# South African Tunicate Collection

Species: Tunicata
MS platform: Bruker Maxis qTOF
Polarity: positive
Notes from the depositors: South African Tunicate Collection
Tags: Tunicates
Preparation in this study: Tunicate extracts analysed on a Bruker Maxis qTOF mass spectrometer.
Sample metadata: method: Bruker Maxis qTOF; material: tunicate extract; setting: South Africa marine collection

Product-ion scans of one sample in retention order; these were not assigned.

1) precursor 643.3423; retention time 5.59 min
195.096:69 333.168:999 334.172:189 335.186:123 336.185:143 337.103:96 337.201:55 419.184:55 514.108:77 643.345:84

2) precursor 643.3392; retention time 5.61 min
251.241:87 315.153:193 333.166:999 334.171:220 335.139:108 335.183:217 337.106:281 340.220:96 485.283:146 504.257:137

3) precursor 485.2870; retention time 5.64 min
158.080:211 337.251:518 412.283:999 413.285:375 430.297:516 448.305:238 466.316:723 467.316:222 470.287:231 485.285:418

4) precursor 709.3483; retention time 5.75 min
163.111:492 357.091:514 375.104:757 393.113:999 484.211:395 541.164:667 597.225:588 653.288:727 654.288:341 709.354:432

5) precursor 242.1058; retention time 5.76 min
107.055:736 118.941:526 135.119:518 181.122:458 189.062:571 199.122:481 207.070:706 223.028:901 225.083:999 240.161:751

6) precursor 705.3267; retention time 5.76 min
261.079:399 279.091:483 297.100:337 357.089:169 375.102:255 393.111:394 483.206:999 484.210:408 597.227:230 653.291:249

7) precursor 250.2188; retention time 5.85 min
135.080:369 136.088:377 137.096:307 149.096:324 152.106:279 165.127:590 193.120:291 205.156:262 248.214:287 250.223:999

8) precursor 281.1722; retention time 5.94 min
101.062:60 173.051:147 201.045:601 202.050:196 219.056:230 219.145:60 220.062:103 265.109:90 279.092:999 279.220:81

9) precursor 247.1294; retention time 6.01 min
109.060:411 128.059:407 136.088:482 137.092:343 149.097:336 150.106:340 161.061:379 245.080:371 245.147:343 247.131:999

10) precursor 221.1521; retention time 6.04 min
90.084:59 114.996:63 123.082:59 149.024:999 163.076:76 177.054:132 179.105:169 191.106:68 202.111:62 221.150:188

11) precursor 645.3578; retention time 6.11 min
295.193:59 297.096:32 333.168:999 334.170:183 335.184:812 336.188:87 337.106:363 337.190:36 338.105:61 339.161:21

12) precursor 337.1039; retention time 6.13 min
220.104:57 277.155:48 289.125:47 291.198:48 297.096:63 317.180:53 319.207:57 335.184:619 335.295:133 337.104:999

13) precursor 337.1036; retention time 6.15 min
75.063:39 215.100:30 279.091:39 293.167:46 293.193:32 319.156:30 321.148:43 335.183:191 335.295:124 337.105:999

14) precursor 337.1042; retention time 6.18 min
147.079:30 163.106:35 177.052:35 195.066:23 263.088:26 282.197:31 335.182:92 335.257:48 335.295:65 337.105:999

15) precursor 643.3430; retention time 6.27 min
333.168:999 334.171:205 335.173:49 337.106:158

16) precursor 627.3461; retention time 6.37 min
316.162:83 316.295:92 317.121:84 317.172:147 318.182:106 333.167:999 334.169:295 335.182:176 337.105:376 338.104:90

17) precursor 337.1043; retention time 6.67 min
119.086:27 136.928:32 195.963:38 225.799:31 249.143:27 259.135:31 307.922:34 335.188:82 335.223:57 337.106:999

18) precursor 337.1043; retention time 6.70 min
129.065:23 136.923:34 149.061:30 211.164:21 293.177:41 317.177:22 335.173:49 335.266:28 335.297:33 337.105:999

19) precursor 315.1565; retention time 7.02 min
105.034:189 127.128:66 144.094:66 149.060:999 150.064:217 171.106:61 185.137:65 187.111:71 199.101:91 255.170:73

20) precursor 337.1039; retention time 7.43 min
108.917:47 123.080:58 127.056:48 148.087:51 236.206:69 264.234:50 293.174:58 313.838:55 335.182:165 337.104:999

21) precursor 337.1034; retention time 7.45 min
107.085:62 184.075:67 189.128:51 189.164:57 293.172:39 299.157:33 310.321:47 335.181:85 335.254:51 337.105:999

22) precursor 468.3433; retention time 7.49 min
179.107:121 184.072:81 231.171:92 233.155:92 235.170:999 236.174:153 249.190:96 359.212:95 360.227:88 468.350:193

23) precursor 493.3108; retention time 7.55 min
104.107:83 166.061:50 184.073:313 213.166:89 235.168:70 299.159:54 373.194:46 379.307:50 391.183:47 493.313:999

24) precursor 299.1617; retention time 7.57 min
105.071:27 169.037:19 197.153:26 213.123:19 240.270:25 257.154:22 257.239:20 279.230:23 282.285:20 299.162:999

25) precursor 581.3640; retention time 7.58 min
184.075:71 213.088:48 293.203:38 299.160:130 301.142:108 302.150:76 303.222:41 305.208:50 337.098:51 581.365:999

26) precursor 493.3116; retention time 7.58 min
104.104:127 123.115:65 124.998:80 155.067:51 184.073:413 281.249:53 299.162:242 300.170:54 379.301:65 493.312:999

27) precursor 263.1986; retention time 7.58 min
108.083:525 122.103:449 125.087:303 163.078:308 179.104:313 234.220:404 247.206:545 248.238:384 249.155:313 263.201:999

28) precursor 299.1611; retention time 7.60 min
123.102:56 183.159:57 193.101:56 243.152:64 257.158:82 259.162:70 285.137:72 297.239:110 297.289:78 299.162:999

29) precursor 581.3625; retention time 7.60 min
184.074:61 230.120:53 291.192:60 299.163:110 301.143:201 302.147:135 304.201:68 317.202:74 437.764:54 581.365:999

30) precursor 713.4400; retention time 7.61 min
184.077:108 363.252:54 365.134:49 401.282:74 435.134:51 554.271:68 568.393:54 710.447:49 711.305:66 713.444:999

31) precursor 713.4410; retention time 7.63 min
133.098:52 184.072:76 184.108:31 269.128:32 338.012:35 399.267:37 419.183:43 423.219:31 558.254:32 713.445:999

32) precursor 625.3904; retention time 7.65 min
184.075:70 259.113:12 287.146:21 311.188:13 333.161:20 349.275:12 365.141:12 365.220:12 445.760:12 625.393:999

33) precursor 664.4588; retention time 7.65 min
121.064:395 133.094:172 165.092:335 184.075:650 333.165:209 387.252:192 409.089:175 417.169:206 647.440:255 664.461:999

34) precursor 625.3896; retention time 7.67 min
184.074:59 287.145:14 337.107:13 351.189:15 365.136:25 366.135:17 375.201:12 475.220:14 553.306:14 625.392:999

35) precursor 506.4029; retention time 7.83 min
104.106:672 119.047:96 184.077:314 212.824:110 251.199:137 301.142:357 445.270:196 489.288:100 504.338:193 506.405:999

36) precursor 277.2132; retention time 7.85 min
125.056:41 149.024:999 149.134:60 150.026:50 161.092:44 233.186:49 255.244:42 261.239:40 275.201:123 277.215:152

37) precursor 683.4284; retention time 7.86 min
184.070:380 337.106:92 417.238:125 587.820:85 644.430:96 645.436:90 677.760:93 680.447:110 681.405:171 683.436:999

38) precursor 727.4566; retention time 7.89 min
184.073:132 185.078:61 210.102:66 287.138:53 335.125:59 413.274:65 674.323:54 723.514:53 724.333:51 727.456:999

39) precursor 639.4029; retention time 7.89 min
184.074:195 199.125:88 327.229:105 335.121:161 337.106:111 365.133:139 381.101:91 399.698:92 425.653:110 639.409:999

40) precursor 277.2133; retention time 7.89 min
149.024:999 150.026:97 161.093:70 203.110:58 245.190:47 259.207:55 275.161:69 275.197:57 275.240:48 277.214:203

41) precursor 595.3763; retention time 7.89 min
168.078:107 184.074:551 221.134:216 283.226:239 287.202:137 302.143:127 311.184:117 319.224:120 335.125:300 595.381:999

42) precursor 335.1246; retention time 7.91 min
139.077:51 151.076:69 203.112:46 212.122:51 240.273:56 249.147:45 325.156:51 333.165:316 333.241:57 335.125:999

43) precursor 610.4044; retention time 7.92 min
184.075:422 301.141:396 333.169:441 333.241:150 335.127:999 335.183:171 336.128:283 337.103:330 608.389:176 610.411:269

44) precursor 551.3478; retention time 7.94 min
155.071:83 184.075:173 245.089:83 279.154:87 293.219:85 301.142:247 302.145:171 303.153:99 413.319:165 551.353:999

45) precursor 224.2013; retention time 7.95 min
95.051:93 107.088:82 111.079:123 137.063:82 137.130:135 145.087:84 192.171:93 196.164:97 222.193:187 224.204:999

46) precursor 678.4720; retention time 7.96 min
165.087:276 179.144:179 184.072:999 200.013:185 210.238:182 247.202:210 273.219:243 291.233:237 661.449:258 678.477:883

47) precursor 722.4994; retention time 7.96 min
147.083:269 177.117:446 184.074:999 185.094:242 333.165:430 466.762:258 517.287:353 564.884:261 705.469:265 722.505:953

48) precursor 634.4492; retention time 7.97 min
184.073:989 291.230:217 301.140:264 325.210:197 365.128:179 465.272:177 615.848:159 617.435:257 618.429:252 634.455:999

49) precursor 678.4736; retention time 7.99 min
125.006:188 184.074:711 247.210:222 365.140:259 401.223:201 461.141:167 499.988:183 566.876:170 661.452:170 678.477:999

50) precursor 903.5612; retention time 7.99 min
76.970:72 184.073:191 471.258:65 497.343:40 899.619:53 900.583:62 900.648:41 903.562:999

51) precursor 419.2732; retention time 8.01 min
111.078:143 127.041:84 209.191:941 210.192:115 256.068:82 331.227:82 416.243:95 416.288:112 417.283:90 419.274:999

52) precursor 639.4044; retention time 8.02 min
168.078:20 184.073:55 335.218:23 365.138:29 487.096:19 553.300:22 636.393:25 636.434:22 637.397:21 639.408:999

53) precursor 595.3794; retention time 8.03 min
125.000:21 184.073:463 185.077:35 200.100:21 283.229:31 301.140:30 315.192:21 337.106:22 509.268:19 595.382:999

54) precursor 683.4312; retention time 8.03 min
121.061:25 184.072:58 375.248:28 401.222:20 403.281:20 421.231:21 495.268:25 625.356:23 680.475:28 683.435:999

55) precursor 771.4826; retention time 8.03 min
184.074:87 185.075:28 379.150:21 684.498:20 685.366:23 767.542:34 768.389:26 768.537:21 769.536:21 771.487:999

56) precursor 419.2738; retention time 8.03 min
95.087:57 125.130:71 197.121:54 209.190:769 210.191:310 211.194:77 253.006:54 347.177:54 417.292:108 419.277:999

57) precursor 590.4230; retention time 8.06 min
184.073:764 265.165:155 331.180:220 333.166:188 337.110:199 338.104:164 509.278:175 573.397:894 574.395:199 590.424:999

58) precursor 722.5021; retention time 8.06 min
133.086:142 177.113:93 184.076:415 247.203:118 291.234:160 300.190:83 327.225:83 705.478:134 720.483:110 722.500:999

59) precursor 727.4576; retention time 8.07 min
184.074:99 184.106:14 209.788:11 247.206:11 333.166:16 415.181:14 563.750:11 723.512:21 724.431:11 727.461:999

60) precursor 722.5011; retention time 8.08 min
147.083:113 163.106:96 171.122:87 184.076:115 247.209:115 291.231:262 489.257:97 574.310:100 719.487:97 722.505:999

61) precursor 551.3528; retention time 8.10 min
124.997:26 156.081:21 170.086:24 184.075:31 199.096:23 200.099:24 215.097:22 347.259:22 465.240:23 551.355:999

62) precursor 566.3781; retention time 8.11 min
125.001:104 153.082:92 184.073:999 185.078:140 301.141:199 323.257:109 326.140:92 330.182:92 564.334:140 566.384:569

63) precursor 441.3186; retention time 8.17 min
184.070:99 209.190:116 223.207:77 231.172:999 232.176:185 247.208:77 249.185:123 315.179:275 316.182:114 441.319:88

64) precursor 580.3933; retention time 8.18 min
184.074:999 185.076:115 255.085:94 259.136:75 301.141:88 331.228:69 339.696:77 371.237:72 447.719:71 580.394:719

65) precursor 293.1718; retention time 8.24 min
111.072:58 122.097:86 126.088:70 137.135:57 209.197:61 239.220:75 262.256:60 291.192:65 291.232:102 293.173:999

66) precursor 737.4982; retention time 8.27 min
124.998:83 168.076:81 184.074:259 481.344:100 562.449:71 589.350:74 694.415:69 728.361:68 734.579:97 737.502:999

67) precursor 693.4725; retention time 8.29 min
184.075:429 185.079:83 333.169:124 337.103:67 367.289:70 413.262:87 419.190:77 689.518:86 691.336:68 693.475:999

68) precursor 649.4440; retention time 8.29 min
184.074:292 323.267:56 333.168:108 333.243:60 337.103:170 363.157:53 607.398:52 646.422:57 646.499:74 649.453:999

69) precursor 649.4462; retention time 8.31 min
125.000:52 168.081:56 184.075:462 185.076:69 337.103:83 341.266:46 343.230:53 381.217:49 509.393:61 649.452:999

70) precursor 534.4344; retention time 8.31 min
104.106:107 223.205:115 235.128:93 309.209:106 309.281:130 311.259:130 313.180:103 315.168:148 532.366:107 534.437:999

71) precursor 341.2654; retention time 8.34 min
105.046:32 163.074:43 253.217:27 299.164:60 301.130:43 321.273:39 321.311:34 328.125:33 339.212:37 341.268:999

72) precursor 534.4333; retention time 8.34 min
223.205:67 267.146:55 297.242:249 298.241:64 309.275:135 310.274:108 311.258:63 493.331:58 532.354:57 534.435:999

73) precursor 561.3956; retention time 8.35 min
275.258:54 291.232:47 297.238:118 301.144:70 309.264:56 321.231:81 323.256:64 339.238:54 478.270:47 561.397:999

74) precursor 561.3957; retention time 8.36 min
178.112:54 275.070:61 297.241:120 337.109:114 357.184:52 416.276:55 469.843:49 543.380:60 559.323:53 561.398:999

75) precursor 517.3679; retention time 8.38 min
177.115:50 223.207:135 235.204:53 245.193:84 293.246:208 297.241:999 298.243:139 499.363:55 500.365:39 517.370:927

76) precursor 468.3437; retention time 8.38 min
245.120:29 245.188:999 246.191:221 247.197:26 263.199:127 264.202:53 322.699:30 425.303:62 451.367:35 468.345:79

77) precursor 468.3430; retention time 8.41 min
223.204:29 245.114:20 245.188:999 246.190:175 247.198:33 249.182:31 263.198:121 425.306:26 451.354:27 468.345:57

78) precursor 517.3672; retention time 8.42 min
223.207:225 292.237:96 293.194:84 293.248:123 294.279:275 297.204:106 297.239:999 298.243:148 310.271:82 517.372:450

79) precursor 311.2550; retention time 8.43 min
153.056:165 155.059:117 191.104:175 209.117:190 237.112:388 255.122:180 309.203:272 309.238:140 309.276:251 311.253:999

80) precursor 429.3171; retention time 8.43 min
109.106:57 109.886:57 147.125:48 153.077:54 209.149:63 209.189:275 223.204:493 224.206:85 427.279:68 429.318:999

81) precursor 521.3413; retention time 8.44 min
104.108:191 184.073:165 223.207:140 239.202:165 297.240:809 298.243:304 301.140:240 519.328:240 519.835:123 521.344:999

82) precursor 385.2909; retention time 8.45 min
95.081:77 181.052:43 197.140:56 209.189:63 255.123:34 292.241:61 325.200:38 383.225:48 383.263:38 385.293:999

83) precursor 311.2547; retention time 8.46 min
153.051:85 191.106:120 209.117:220 237.112:211 255.123:113 291.267:136 309.208:77 309.245:95 309.278:120 311.256:999

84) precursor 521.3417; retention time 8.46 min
184.075:69 185.075:61 224.210:51 243.114:48 297.240:999 298.245:320 301.145:85 519.328:84 519.828:67 521.342:347

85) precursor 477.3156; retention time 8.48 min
146.097:127 156.081:130 177.109:128 183.137:128 223.201:143 239.203:510 253.216:116 297.239:123 475.309:190 477.321:999

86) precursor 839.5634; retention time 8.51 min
104.106:61 184.074:225 185.078:91 396.238:63 429.234:64 443.199:60 628.396:60 835.612:61 836.452:73 839.569:999

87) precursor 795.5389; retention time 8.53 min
125.002:54 184.075:529 191.105:56 226.278:57 355.292:57 522.369:56 612.546:55 776.649:55 793.500:62 795.545:999

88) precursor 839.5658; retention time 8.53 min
184.075:304 311.259:73 493.300:59 497.290:38 532.363:37 773.485:44 836.611:41 836.688:61 839.568:999

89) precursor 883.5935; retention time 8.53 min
59.893:68 143.081:67 184.074:173 231.174:66 330.305:73 355.309:54 587.416:67 795.529:75 880.517:72 883.597:999

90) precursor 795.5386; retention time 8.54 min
168.079:64 183.086:49 184.074:551 185.078:83 417.347:49 481.215:52 792.460:42 792.579:44 793.637:57 795.544:999

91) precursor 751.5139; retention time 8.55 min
168.077:114 184.073:460 185.082:113 187.115:53 265.092:42 341.304:42 425.218:49 749.477:44 749.621:125 751.517:999

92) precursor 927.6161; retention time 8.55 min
184.073:248 242.085:53 483.307:78 674.275:74 753.369:83 923.025:76 923.656:82 923.724:62 925.464:49 927.621:999

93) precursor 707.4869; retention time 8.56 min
184.074:675 294.087:54 303.191:70 401.216:60 455.207:53 644.421:126 645.448:69 703.533:62 705.452:66 707.488:999

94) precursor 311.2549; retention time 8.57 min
109.029:33 209.117:138 210.121:27 237.111:127 255.121:58 291.273:30 309.119:30 309.242:43 309.301:47 311.257:999

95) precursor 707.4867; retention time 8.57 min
184.073:480 185.076:93 535.940:37 616.367:44 644.428:127 645.427:41 646.434:36 663.449:43 703.546:41 707.493:999

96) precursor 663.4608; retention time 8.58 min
184.074:406 301.120:55 322.237:60 388.245:62 431.301:54 476.349:55 634.295:55 644.388:57 660.402:76 663.465:999

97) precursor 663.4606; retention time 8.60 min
168.080:40 184.073:279 185.071:36 247.178:33 294.285:37 311.252:31 337.112:36 377.224:37 556.211:29 663.465:999

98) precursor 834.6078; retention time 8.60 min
142.939:139 184.075:999 185.075:225 300.117:170 318.137:165 532.362:147 598.763:170 817.603:156 818.585:193 834.619:996

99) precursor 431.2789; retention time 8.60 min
169.032:90 177.113:151 184.075:108 209.191:153 223.206:215 227.104:106 409.271:112 420.285:120 429.295:113 431.284:999

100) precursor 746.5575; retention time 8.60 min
121.109:126 149.134:129 168.078:442 184.074:999 185.081:189 384.139:124 474.272:182 566.490:148 596.770:129 746.560:512

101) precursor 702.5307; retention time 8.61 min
125.001:154 133.085:161 184.072:999 227.056:147 311.252:231 351.117:141 602.455:172 685.505:506 700.405:169 702.533:880

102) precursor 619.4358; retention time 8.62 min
184.073:118 309.243:40 311.254:205 312.258:71 333.172:66 337.208:45 355.284:92 406.261:39 473.259:44 619.439:999

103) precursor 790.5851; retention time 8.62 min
133.084:167 148.082:100 168.077:122 177.113:143 184.073:999 185.045:129 606.310:100 628.442:98 773.560:120 790.591:686

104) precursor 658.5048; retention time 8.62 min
177.105:224 184.073:923 294.277:199 311.255:180 316.157:187 333.168:162 337.106:165 399.213:162 655.382:165 658.505:999

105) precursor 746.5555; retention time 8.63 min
168.078:391 184.073:999 311.259:194 355.279:131 385.266:179 462.276:139 703.463:171 727.931:131 729.532:348 746.562:612

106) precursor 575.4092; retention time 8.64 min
155.184:40 184.072:79 298.244:51 307.270:31 311.254:163 312.262:52 350.198:34 572.338:50 572.442:36 575.412:999

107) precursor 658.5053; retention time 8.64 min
184.076:321 301.148:143 311.253:192 388.245:127 413.217:145 641.481:186 655.347:151 656.392:198 656.444:188 658.505:999

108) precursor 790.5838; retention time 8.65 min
76.097:104 82.897:100 168.081:173 184.072:999 419.691:108 474.281:128 556.806:117 638.448:97 788.449:128 790.585:518

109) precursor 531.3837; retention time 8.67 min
184.072:64 206.772:55 223.205:54 307.264:51 309.276:51 311.255:313 312.257:109 443.424:50 516.378:44 531.385:999

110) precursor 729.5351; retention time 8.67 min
126.023:74 177.115:68 184.073:999 311.248:67 317.205:68 469.369:93 559.847:81 572.553:75 648.426:114 729.542:373

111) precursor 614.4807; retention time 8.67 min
184.072:266 311.255:427 333.165:158 337.100:290 397.248:167 415.267:252 431.280:160 597.460:323 611.399:165 614.488:999

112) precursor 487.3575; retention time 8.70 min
105.071:59 177.169:67 184.077:117 239.202:51 245.187:70 267.192:73 267.224:66 279.229:52 485.116:113 487.359:999

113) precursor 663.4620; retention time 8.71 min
125.000:7 184.073:132 185.079:8 311.256:13 338.107:6 388.245:19 389.246:11 659.521:7 660.517:6 663.466:999

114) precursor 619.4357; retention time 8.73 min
104.106:10 124.999:18 168.079:6 184.074:237 311.256:17 312.255:8 337.106:10 578.417:8 616.481:9 619.441:999

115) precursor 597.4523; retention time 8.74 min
133.088:135 177.115:175 184.074:999 271.265:218 311.257:235 312.263:185 415.251:111 594.407:294 595.418:118 597.445:341

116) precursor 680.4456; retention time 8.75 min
125.001:78 184.074:999 185.075:76 311.257:107 337.104:93 375.253:60 395.228:56 618.408:64 678.437:194 680.450:336

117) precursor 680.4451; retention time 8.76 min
95.089:40 184.073:999 185.079:57 311.255:92 393.239:59 497.396:51 535.373:46 678.428:109 678.469:44 680.449:409

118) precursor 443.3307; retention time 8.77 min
151.074:78 184.074:98 197.135:92 209.189:89 223.206:97 237.214:78 251.045:80 312.177:75 338.700:90 443.337:999
